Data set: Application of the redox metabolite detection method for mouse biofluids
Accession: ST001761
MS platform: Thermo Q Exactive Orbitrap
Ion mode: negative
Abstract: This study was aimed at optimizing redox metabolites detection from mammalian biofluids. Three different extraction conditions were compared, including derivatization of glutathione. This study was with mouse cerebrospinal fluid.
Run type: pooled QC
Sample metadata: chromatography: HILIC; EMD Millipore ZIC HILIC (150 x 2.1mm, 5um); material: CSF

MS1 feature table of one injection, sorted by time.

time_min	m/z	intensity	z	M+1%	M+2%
4.49	185.010	1.4e5	-	-	-
4.49	122.025	9.6e4	-	-	-
4.49	384.962	7.4e4	-	-	-
4.49	118.041	6.9e4	-	-	-
4.52	196.985	1.3e5	-	-	-
4.52	254.221	8.9e4	-	-	-
4.52	395.053	7.8e4	-	-	-
4.54	179.990	2.2e5	-	-	-
4.54	177.092	1.1e5	-	-	-
4.54	815.928	8.5e4	-	-	-
4.54	74.991	7.6e4	-	-	-
4.54	278.984	6.7e4	-	-	-
4.54	338.959	4.5e4	-	-	-
4.54	110.025	4.2e4	-	-	-
4.56	239.203	5.0e4	-	-	-
4.57	223.029	1.1e5	-	-	-
4.57	222.982	9.0e4	-	-	-
4.57	257.956	7.1e4	-	-	-
4.57	257.873	7.0e4	-	-	-
4.58	306.968	7.2e4	-	-	-
4.58	395.046	5.5e4	-	-	-
4.59	283.265	4.5e5	-	-	-
4.59	241.218	3.2e5	-	-	-
4.59	531.944	2.8e5	-	-	-
4.59	154.985	2.4e5	-	-	-
4.59	117.019	2.2e5	-	-	-
4.59	394.924	1.8e5	-	-	-
4.59	196.041	1.5e5	-	-	-
4.59	157.088	1.4e5	-	-	-
4.59	394.908	1.3e5	-	-	-
4.59	96.978	1.2e5	-	-	-
4.59	395.031	1.2e5	-	-	-
4.59	707.146	1.2e5	-	-	-
4.59	114.936	1.1e5	-	-	-
4.59	228.205	1.1e5	-	-	-
4.59	340.204	9.4e4	-	-	-
4.59	200.010	9.2e4	-	-	-
4.59	662.127	7.3e4	-	-	-
4.59	472.943	7.0e4	-	-	-
4.61	128.997	2.1e5	-	-	-
4.61	133.087	9.9e4	-	-	-
4.61	316.040	9.2e4	-	-	-
4.61	84.331	7.7e4	-	-	-
4.61	235.122	6.4e4	-	-	-
4.61	260.022	6.1e4	-	-	-
4.61	294.180	5.1e4	-	-	-
4.61	241.974	4.1e4	-	-	-
4.64	199.018	3.4e5	-	-	-
4.64	181.051	1.7e5	-	-	-
4.64	101.025	1.1e5	-	-	-
4.64	135.945	9.7e4	-	-	-
4.64	280.237	8.0e4	-	-	-
4.64	259.970	6.2e4	-	-	-
4.66	175.025	1.1e5	-	-	-
4.66	116.960	6.5e4	-	-	-
4.66	226.009	6.4e4	-	-	-
4.66	84.009	5.9e4	-	-	-
4.69	217.021	3.1e5	-	-	-
4.69	279.234	2.6e5	-	-	-
4.69	395.008	1.6e5	-	-	-
4.69	173.010	1.4e5	-	-	-
4.69	320.007	7.7e4	-	-	-
4.69	532.947	7.4e4	-	-	-
4.69	229.011	6.6e4	-	-	-
4.69	257.870	6.2e4	-	-	-
4.69	258.090	5.6e4	-	-	-
4.69	352.982	5.4e4	-	-	-
4.69	257.935	5.1e4	-	-	-
4.69	462.919	4.8e4	-	-	-
4.69	338.959	4.0e4	-	-	-
4.71	76.970	3.1e5	-	-	-
4.71	170.020	2.6e5	-	-	-
4.71	186.041	2.4e5	-	-	-
4.71	84.332	8.1e4	-	-	-
4.71	262.983	6.7e4	-	-	-
4.71	561.991	5.5e4	-	-	-
4.71	294.180	3.8e4	-	-	-
4.71	625.952	3.7e4	-	-	-
4.74	126.986	2.5e5	-	-	-
4.74	395.995	9.8e4	-	-	-
4.74	306.967	9.8e4	-	-	-
4.74	395.016	8.2e4	-	-	-
4.74	278.012	7.7e4	-	-	-
4.74	133.945	7.1e4	-	-	-
4.74	150.002	6.7e4	-	-	-
4.76	115.004	1.3e5	-	-	-
4.76	112.052	1.0e5	-	-	-
4.76	288.918	9.5e4	-	-	-
4.76	835.908	8.9e4	-	-	-
4.76	154.981	7.4e4	-	-	-
4.76	728.997	6.1e4	-	-	-
4.76	277.029	4.3e4	-	-	-
4.79	264.161	1.4e5	-	-	-
4.79	258.004	1.0e5	-	-	-
4.79	112.986	8.8e4	-	-	-
4.79	262.153	5.0e4	-	-	-
4.79	180.989	4.7e4	-	-	-
4.79	675.173	4.1e4	-	-	-
4.81	726.997	4.9e5	-	-	-
4.81	319.004	3.3e5	-	-	-
4.81	140.982	3.2e5	-	-	-
4.81	256.974	7.9e4	-	-	-
4.81	164.989	7.3e4	-	-	-
4.81	499.973	6.1e4	-	-	-
4.84	201.002	9.4e4	-	-	-
4.84	222.982	8.7e4	-	-	-
4.84	290.013	7.0e4	-	-	-
4.86	728.000	1.3e5	-	-	-
4.86	229.959	9.1e4	-	-	-
4.86	246.024	7.9e4	-	-	-
4.86	201.992	6.5e4	-	-	-
4.89	780.953	1.8e5	-	-	-
4.89	277.019	1.0e5	-	-	-
4.89	74.991	8.0e4	-	-	-
4.89	145.051	6.2e4	-	-	-
4.89	122.025	6.1e4	-	-	-
4.89	425.990	5.5e4	-	-	-
4.89	225.186	5.1e4	-	-	-
4.89	629.151	4.0e4	-	-	-
4.89	241.975	3.8e4	-	-	-
4.91	124.994	2.1e5	-	-	-
4.91	137.036	1.0e5	-	-	-
4.91	200.174	9.9e4	-	-	-
4.91	205.160	9.8e4	-	-	-
4.91	143.072	9.6e4	-	-	-
4.91	232.986	8.8e4	-	-	-
4.91	432.921	8.8e4	-	-	-
4.91	394.916	8.6e4	-	-	-
4.91	228.951	8.5e4	-	-	-
4.91	227.072	7.9e4	-	-	-
4.91	395.177	7.3e4	-	-	-
4.91	395.016	6.9e4	-	-	-
4.91	173.096	6.9e4	-	-	-
4.91	137.967	6.5e4	-	-	-
4.91	280.236	6.3e4	-	-	-
4.91	87.996	5.8e4	-	-	-
4.91	395.055	5.2e4	-	-	-
4.91	277.944	4.8e4	-	-	-
4.91	278.983	3.9e4	-	-	-
4.91	238.128	3.8e4	-	-	-
4.93	306.967	8.0e4	-	-	-
4.94	413.085	3.0e5	-	-	-
4.94	282.253	3.0e5	-	-	-
4.94	164.072	2.8e5	-	-	-
4.94	111.020	2.5e5	-	-	-
4.94	185.009	8.3e4	-	-	-
4.94	92.022	7.2e4	-	-	-
4.94	276.010	6.7e4	-	-	-
4.94	459.327	5.9e4	-	-	-
4.94	94.996	5.0e4	-	-	-
4.94	134.047	4.9e4	-	-	-
4.94	271.036	4.8e4	-	-	-
4.94	154.994	4.6e4	-	-	-
4.94	239.140	4.3e4	-	-	-
4.94	140.991	3.9e4	-	-	-
4.96	129.092	2.1e5	-	-	-
4.96	166.055	2.0e5	-	-	-
4.96	761.972	1.5e5	-	-	-
4.96	284.268	1.1e5	-	-	-
4.96	339.085	6.6e4	-	-	-
4.96	114.020	6.4e4	-	-	-
4.96	245.078	5.4e4	-	-	-
4.96	244.008	5.3e4	-	-	-
4.96	123.987	4.8e4	-	-	-
4.96	495.894	3.7e4	-	-	-
4.98	171.140	4.6e5	-	-	-
4.98	128.036	2.6e5	-	-	-
4.98	297.048	1.5e5	-	-	-
4.98	102.056	1.0e5	-	-	-
4.98	163.062	8.6e4	-	-	-
4.98	110.025	7.6e4	-	-	-
4.98	235.122	6.2e4	-	-	-
4.98	170.010	6.1e4	-	-	-
4.98	693.130	4.4e4	-	-	-
4.98	266.152	4.4e4	-	-	-
4.98	123.902	4.0e4	-	-	-
5.01	103.040	2.0e5	-	-	-
5.01	196.985	1.4e5	-	-	-
5.01	177.093	1.0e5	-	-	-
5.01	167.994	8.7e4	-	-	-
5.03	394.988	6.1e5	-	-	-
5.03	257.993	3.5e5	-	-	-
5.03	261.150	2.4e5	1	20	-
5.03	170.996	2.1e5	-	-	-
5.03	395.024	1.8e5	-	-	-
5.03	394.916	1.7e5	-	-	-
5.03	151.981	1.7e5	-	-	-
5.03	395.942	1.4e5	-	-	-
5.03	394.757	1.2e5	-	-	-
5.03	258.012	1.1e5	-	-	-
5.03	95.014	1.0e5	-	-	-
5.03	175.010	9.7e4	-	-	-
5.03	201.002	9.3e4	-	-	-
5.03	225.997	7.9e4	-	-	-
5.03	259.970	7.4e4	-	-	-
5.03	257.871	7.3e4	-	-	-
5.03	414.088	7.1e4	-	-	-
5.03	555.022	7.0e4	-	-	-
5.03	297.884	6.6e4	-	-	-
5.03	82.996	6.2e4	-	-	-
5.03	134.007	5.8e4	-	-	-
5.03	229.011	5.8e4	-	-	-
5.03	828.899	5.6e4	-	-	-
5.03	258.094	5.5e4	-	-	-
5.03	323.982	5.5e4	-	-	-
5.03	225.187	5.4e4	-	-	-
5.03	429.938	5.2e4	-	-	-
5.03	259.999	3.7e4	-	-	-
5.06	174.002	6.8e4	-	-	-
5.06	228.952	5.1e4	-	-	-
5.06	205.975	4.9e4	-	-	-
5.06	277.020	4.3e4	-	-	-
5.06	399.971	3.7e4	-	-	-
5.08	101.061	2.2e5	-	-	-
5.08	106.996	1.9e5	-	-	-
5.08	384.976	1.9e5	-	-	-
5.08	179.057	6.5e4	-	-	-
5.08	109.041	4.3e4	-	-	-
5.11	257.970	4.0e5	-	-	-
5.11	153.992	2.9e5	-	-	-
5.11	394.924	2.7e5	-	-	-
5.11	258.001	2.2e5	-	-	-
5.11	269.249	1.6e5	-	-	-
5.11	96.978	1.3e5	-	-	-
5.11	394.910	8.2e4	-	-	-
5.11	122.025	7.9e4	-	-	-
5.11	394.879	6.6e4	-	-	-
5.11	134.048	6.0e4	-	-	-
5.11	307.003	5.7e4	-	-	-
5.11	294.180	4.0e4	-	-	-
5.11	130.051	3.8e4	-	-	-
5.13	140.982	2.3e5	-	-	-
5.13	89.021	8.8e4	-	-	-
5.13	371.066	7.3e4	-	-	-
5.13	309.175	5.4e4	-	-	-
5.13	137.025	5.3e4	-	-	-
5.13	239.202	5.2e4	-	-	-
5.13	395.175	4.5e4	-	-	-
5.13	395.047	4.2e4	-	-	-
5.13	352.982	3.8e4	-	-	-
5.13	383.968	3.7e4	-	-	-
5.13	152.036	3.7e4	-	-	-
5.16	256.975	7.9e4	-	-	-
5.16	594.981	7.8e4	-	-	-
5.16	172.959	7.6e4	-	-	-
5.16	394.917	7.5e4	-	-	-
5.16	122.968	7.2e4	-	-	-
5.16	172.143	6.9e4	-	-	-
5.16	222.983	6.7e4	-	-	-
5.16	394.902	6.0e4	-	-	-
5.16	123.995	5.5e4	-	-	-
5.16	721.162	4.9e4	-	-	-
5.16	149.995	4.8e4	-	-	-
5.16	228.979	4.6e4	-	-	-
5.16	122.033	4.3e4	-	-	-
5.16	410.960	4.0e4	-	-	-
5.18	114.020	7.7e4	-	-	-
5.18	84.009	6.5e4	-	-	-
5.18	395.055	4.8e4	-	-	-
5.21	235.171	9.9e4	-	-	-
5.21	312.173	8.3e4	-	-	-
5.21	856.891	8.2e4	-	-	-
5.21	161.010	7.0e4	-	-	-
5.21	199.001	6.6e4	-	-	-
5.21	339.086	4.5e4	-	-	-
5.21	472.915	4.4e4	-	-	-
5.23	100.986	2.8e5	-	-	-
5.23	87.045	2.2e5	-	-	-
5.23	153.993	2.1e5	-	-	-
5.23	92.022	6.0e4	-	-	-
5.23	239.141	5.7e4	-	-	-
5.23	217.036	5.4e4	-	-	-
5.23	135.046	5.3e4	-	-	-
5.23	137.967	4.7e4	-	-	-
5.23	183.103	3.8e4	-	-	-
5.25	394.874	3.9e4	-	-	-
5.25	693.131	3.9e4	-	-	-
5.26	114.937	8.5e4	-	-	-
5.26	150.002	7.1e4	-	-	-
5.26	396.998	5.1e4	-	-	-
5.26	297.245	4.2e4	-	-	-
5.28	277.996	1.8e5	-	-	-
5.28	417.952	1.5e5	-	-	-
5.28	301.012	1.2e5	-	-	-
5.28	258.001	1.1e5	-	-	-
5.28	203.996	1.1e5	-	-	-
5.28	245.983	1.0e5	-	-	-
5.28	395.017	1.0e5	-	-	-
5.28	395.176	7.8e4	-	-	-
5.28	306.968	7.7e4	-	-	-
5.28	292.965	7.2e4	-	-	-
5.28	228.979	7.1e4	-	-	-
5.28	180.990	6.7e4	-	-	-
5.28	168.985	6.5e4	-	-	-
5.28	83.014	6.4e4	-	-	-
5.28	87.997	6.3e4	-	-	-
5.28	170.010	6.1e4	-	-	-
5.28	277.944	6.0e4	-	-	-
5.28	322.990	5.7e4	-	-	-
5.28	245.031	5.1e4	-	-	-
5.28	123.903	4.3e4	-	-	-
5.28	394.886	4.1e4	-	-	-
5.28	350.010	4.0e4	-	-	-
5.28	576.921	3.8e4	-	-	-
5.31	116.960	6.5e4	-	-	-
5.33	124.004	1.1e5	-	-	-
5.33	116.929	6.5e4	-	-	-
5.33	116.036	5.4e4	-	-	-
5.33	108.004	4.5e4	-	-	-
5.36	394.932	5.7e5	-	-	-
5.36	257.997	4.7e5	-	-	-
5.36	153.993	3.6e5	1	14	-
5.36	293.177	1.9e5	-	-	-
5.36	307.005	1.3e5	-	-	-
5.36	99.009	1.2e5	-	-	-
5.36	230.983	1.2e5	-	-	-
5.36	309.986	1.2e5	-	-	-
5.36	262.990	6.6e4	-	-	-
5.36	122.025	6.5e4	-	-	-
5.36	381.984	6.1e4	-	-	-
5.36	280.237	5.6e4	-	-	-
5.36	588.992	5.4e4	-	-	-
5.36	166.041	5.2e4	-	-	-
5.36	295.887	5.0e4	-	-	-
5.36	350.112	4.2e4	-	-	-
5.38	395.001	3.1e5	-	-	-
5.38	277.997	1.3e5	-	-	-
5.38	261.997	1.0e5	-	-	-
5.38	365.977	7.5e4	-	-	-
5.38	594.981	6.5e4	-	-	-
5.38	257.972	4.0e5	-	-	-
5.38	232.974	2.9e5	-	-	-
5.38	140.982	2.8e5	-	-	-
5.38	244.974	1.1e5	-	-	-
5.38	244.986	1.0e5	-	-	-
5.38	835.912	8.8e4	-	-	-
5.38	284.269	8.6e4	-	-	-
5.38	277.976	8.4e4	-	-	-
5.38	217.988	8.1e4	-	-	-
5.38	256.975	7.5e4	-	-	-
5.38	266.152	6.5e4	-	-	-
5.38	146.025	6.3e4	-	-	-
5.38	410.962	6.1e4	-	-	-
5.38	306.963	6.1e4	-	-	-
5.38	139.024	5.8e4	-	-	-
5.38	91.040	5.3e4	-	-	-
5.38	391.035	4.7e4	-	-	-
5.38	169.099	4.6e4	-	-	-
5.41	156.031	3.0e5	-	-	-
5.41	460.903	5.1e4	-	-	-
5.41	155.108	4.6e4	-	-	-
5.41	305.213	3.9e4	-	-	-
5.43	145.015	7.3e4	-	-	-
5.43	522.913	6.5e4	-	-	-
5.43	188.940	5.2e4	-	-	-
5.43	141.093	4.7e4	-	-	-
5.43	275.004	4.5e4	-	-	-
5.46	291.975	4.4e4	-	-	-
5.48	148.994	6.6e5	1	9	-
5.48	257.996	5.7e5	-	-	-
5.48	276.988	5.5e5	-	-	-
5.48	586.994	4.5e5	1	24	-
5.48	257.971	3.8e5	-	-	-
5.48	265.149	3.3e5	-	-	-
5.48	398.956	3.2e5	-	-	-
5.48	261.981	2.9e5	-	-	-
5.48	321.986	2.9e5	-	-	-
5.48	339.201	2.9e5	-	-	-
5.48	227.005	2.6e5	-	-	-
5.48	121.000	2.6e5	-	-	-
5.48	87.885	2.5e5	-	-	-
5.48	277.996	2.3e5	-	-	-
5.48	87.884	2.2e5	-	-	-
5.48	242.982	2.1e5	-	-	-
5.48	166.055	1.9e5	-	-	-
5.48	661.124	1.8e5	1	48	-
5.48	257.960	1.5e5	-	-	-
5.48	258.001	1.5e5	-	-	-
5.48	297.154	1.5e5	-	-	-
5.48	233.982	1.4e5	-	-	-
5.48	193.072	1.3e5	-	-	-
5.48	185.010	1.2e5	-	-	-
5.48	594.981	1.2e5	-	-	-
5.48	277.944	1.0e5	-	-	-
5.48	267.234	9.6e4	-	-	-
5.48	381.983	9.0e4	-	-	-
5.48	410.961	8.4e4	-	-	-
5.48	292.965	8.3e4	-	-	-
5.48	145.051	8.3e4	-	-	-
5.48	689.156	8.3e4	-	-	-
5.48	394.753	7.5e4	-	-	-
5.48	256.975	6.7e4	-	-	-
5.48	304.978	6.6e4	-	-	-
5.48	383.049	6.5e4	-	-	-
5.48	532.948	6.4e4	-	-	-
5.48	381.971	6.2e4	-	-	-
5.48	103.015	5.8e4	-	-	-
5.48	201.002	5.8e4	-	-	-
5.48	257.240	5.2e4	-	-	-
5.48	305.971	5.2e4	-	-	-
